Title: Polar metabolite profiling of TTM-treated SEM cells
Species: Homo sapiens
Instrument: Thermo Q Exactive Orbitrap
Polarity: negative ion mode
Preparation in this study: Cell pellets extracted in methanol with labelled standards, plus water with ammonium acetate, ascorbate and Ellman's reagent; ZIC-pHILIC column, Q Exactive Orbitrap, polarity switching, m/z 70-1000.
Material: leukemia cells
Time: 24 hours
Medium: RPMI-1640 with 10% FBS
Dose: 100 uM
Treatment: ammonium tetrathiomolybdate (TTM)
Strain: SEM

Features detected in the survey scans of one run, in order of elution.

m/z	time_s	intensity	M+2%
129.019	303	1.8e6	-
126.986	305	2.7e6	-
228.950	305	2.3e6	-
199.022	305	2.2e6	-
117.019	305	1.4e6	-
214.009	305	1.4e6	-
123.008	306	1.2e6	-
84.332	306	1.1e6	-
199.017	306	1.0e6	-
207.982	306	9.3e5	-
148.994	307	2.4e6	-
365.992	307	1.2e6	-
283.263	310	9.9e5	-
147.015	310	8.8e5	-
255.232	313	2.2e6	-
197.982	313	1.6e6	-
127.003	313	1.1e6	-
185.964	313	6.8e5	-
378.970	314	1.3e6	-
157.061	315	1.1e6	-
198.001	315	8.3e5	-
335.061	316	3.1e6	-
75.009	316	1.2e6	-
232.985	316	1.2e6	-
188.983	316	1.0e6	-
84.332	316	7.6e5	-
166.054	317	2.1e6	-
306.966	318	2.6e6	-
271.034	318	1.1e6	-
382.948	318	1.0e6	-
154.003	320	1.4e6	-
293.175	320	1.4e6	-
207.982	320	1.1e6	-
416.946	321	2.3e6	-
234.984	321	1.3e6	-
159.984	321	1.2e6	-
258.093	321	1.0e6	-
228.007	322	1.2e6	-
394.915	323	2.2e6	-
494.889	323	1.7e6	-
261.973	324	1.9e6	-
345.001	324	1.1e6	-
234.969	324	9.3e5	-
82.996	324	7.7e5	-
395.177	325	1.9e6	-
206.989	325	1.4e6	-
395.994	326	2.3e6	-
394.757	326	1.8e6	-
177.979	326	9.6e5	-
230.994	326	9.0e5	-
335.015	326	7.3e5	-
270.061	328	1.7e6	-
123.994	328	1.6e6	-
155.976	328	9.7e5	-
490.209	329	9.7e5	-
138.989	330	1.0e6	-
125.024	330	8.4e5	-
176.983	331	8.6e5	-
117.019	332	1.2e6	-
189.991	332	1.1e6	-
205.974	332	1.0e6	-
226.009	332	8.7e5	-
120.999	332	7.8e5	-
257.963	333	1.7e6	-
149.045	333	1.2e6	-
73.029	335	1.4e6	-
234.984	335	1.2e6	-
123.008	335	1.1e6	-
232.992	335	1.1e6	-
198.001	335	1.0e6	-
394.876	335	8.2e5	-
246.022	335	6.3e5	-
247.062	336	1.7e6	-
229.082	336	1.3e6	-
233.976	336	8.8e5	-
186.956	337	7.4e5	-
168.030	337	6.4e5	-
101.024	338	2.8e6	-
154.014	338	1.9e6	-
173.045	338	9.3e5	-
119.035	338	7.8e5	-
259.045	338	7.6e5	-
98.025	339	2.7e6	-
320.066	339	9.3e5	-
257.029	339	6.9e5	-
84.331	339	5.4e5	-
219.175	340	9.9e5	-
201.981	341	6.1e5	-
458.908	343	3.3e6	-
100.040	344	1.1e6	-
761.970	345	8.0e5	-
131.035	345	7.9e5	-
142.963	346	7.1e5	-
310.976	346	6.9e5	-
84.332	346	6.1e5	-
137.035	346	5.9e5	-
366.970	347	8.2e5	-
293.968	348	5.5e5	-
460.904	350	7.9e5	-
321.063	351	3.5e6	-
153.992	351	1.5e6	-
306.054	351	9.1e5	-
198.040	351	6.8e5	-
317.051	351	6.6e5	-
87.008	351	5.4e5	-
292.964	352	3.5e6	-
269.030	352	1.0e6	-
395.021	352	9.4e5	-
259.045	352	6.1e5	-
626.952	352	6.0e5	-
243.989	352	5.6e5	-
171.139	352	5.5e5	-
156.958	352	4.2e5	-
124.994	353	2.1e6	-
75.008	353	1.5e6	-
145.014	354	1.6e6	-
154.994	354	7.9e5	-
828.894	354	6.7e5	-
185.964	355	6.6e5	-
275.040	355	4.8e5	-
201.981	355	4.1e5	-
154.057	356	1.0e6	-
305.969	356	7.0e5	-
340.953	356	6.4e5	-
134.007	356	5.3e5	-
201.088	359	2.4e6	-
395.171	359	1.2e6	-
98.743	360	3.3e6	-
159.030	360	1.6e6	-
155.035	360	8.7e5	-
229.035	360	6.8e5	-
226.008	360	5.2e5	-
123.986	360	5.2e5	-
257.995	362	2.6e6	-
394.877	364	7.8e5	-
120.999	364	5.4e5	-
174.012	364	4.5e5	-
394.922	366	3.1e6	-
151.980	366	2.6e6	-
306.966	366	2.1e6	-
395.014	366	2.0e6	-
394.907	366	1.3e6	-
157.123	366	1.2e6	-
394.892	366	9.9e5	-
154.003	366	9.6e5	-
164.989	366	7.3e5	-
91.731	366	7.1e5	-
828.894	366	7.1e5	-
141.019	366	6.1e5	-
88.107	366	5.9e5	-
98.993	366	5.9e5	-
78.905	366	4.9e5	-
230.994	366	4.9e5	-
201.001	367	7.8e5	-
139.985	367	7.2e5	-
277.989	369	2.0e6	-
395.940	370	2.2e6	-
814.920	370	1.2e6	-
396.939	370	1.2e6	-
154.996	370	1.1e6	-
88.106	370	8.3e5	-
306.961	370	7.6e5	-
353.973	370	7.1e5	-
189.991	370	5.5e5	-
140.981	371	2.6e6	-
153.993	371	1.4e6	-
395.177	373	1.6e6	-
172.022	373	1.1e6	-
212.983	373	7.7e5	-
394.915	374	1.8e6	-
795.938	375	1.4e6	-
214.986	375	7.7e5	-
352.980	375	6.5e5	-
139.051	376	1.8e6	-
157.061	376	1.8e6	-
813.924	377	1.5e6	-
372.957	381	6.3e5	-
394.747	381	5.5e5	-
201.981	381	5.0e5	-
126.986	382	5.1e5	-
171.139	383	5.7e5	-
118.004	384	3.5e5	-
568.981	385	1.6e6	-
689.026	385	1.2e6	-
129.092	385	5.6e5	-
834.901	385	5.1e5	-
130.087	385	4.3e5	-
240.062	385	4.1e5	-
334.046	386	1.8e6	-
427.939	386	1.2e6	-
369.013	386	8.4e5	-
659.014	388	1.4e6	-
115.076	388	1.1e6	-
101.061	388	8.3e5	-
761.968	388	7.0e5	-
129.055	388	3.6e5	-
403.088	389	7.2e5	-
373.058	390	4.1e5	-
415.087	390	2.9e5	-
322.979	390	2.7e5	-
